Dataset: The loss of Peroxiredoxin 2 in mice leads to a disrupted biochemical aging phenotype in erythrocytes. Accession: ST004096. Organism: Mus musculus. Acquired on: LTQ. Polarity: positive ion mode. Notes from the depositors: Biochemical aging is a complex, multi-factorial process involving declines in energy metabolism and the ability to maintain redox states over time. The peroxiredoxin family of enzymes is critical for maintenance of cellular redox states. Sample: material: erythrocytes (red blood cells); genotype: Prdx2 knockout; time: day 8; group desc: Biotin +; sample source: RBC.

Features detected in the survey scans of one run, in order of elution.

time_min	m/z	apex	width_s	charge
1.16	113.3	3.6e4	2	-
1.16	671.2	1.3e4	2	-
1.16	375.5	1.2e4	2	-
1.16	401.2	1.1e4	2	-
1.16	243.1	1.0e4	2	-
1.17	251.1	3.2e4	2	-
1.17	656.0	2.8e4	2	1
1.18	443.5	3.8e4	2	-
1.18	273.0	2.2e4	2	-
1.18	290.2	1.9e4	4	-
1.18	354.1	1.2e4	2	-
1.18	444.9	1.2e4	3	-
1.18	292.2	1.1e4	4	-
1.18	136.3	2.9e4	5	-
1.18	289.0	1.1e4	4	-
1.18	484.6	9.8e3	2	-
1.21	178.1	1.8e4	14	-
1.21	237.3	9.8e3	4	-
1.21	209.9	5.0e4	10	-
1.21	744.0	2.1e4	3	1
1.21	111.1	9.8e3	4	-
1.22	197.0	3.3e4	5	-
1.22	223.9	2.3e4	4	-
1.22	213.0	1.8e4	10	-
1.23	215.0	1.7e4	10	-
1.24	529.5	1.7e4	2	-
1.24	686.0	1.4e4	2	1
1.25	333.3	4.7e4	3	-
1.26	383.2	3.4e4	2	1
1.26	248.1	1.5e4	2	-
1.27	205.1	3.2e4	11	-
1.27	247.1	2.1e4	2	-
1.27	344.1	3.4e4	2	1
1.27	121.1	3.2e4	3	-
1.27	193.1	1.3e4	10	-
1.28	366.1	2.2e4	2	1
1.28	160.1	1.4e4	6	-
1.29	394.5	4.4e4	4	-
1.29	276.1	1.6e4	2	-
1.29	412.0	1.2e4	10	-
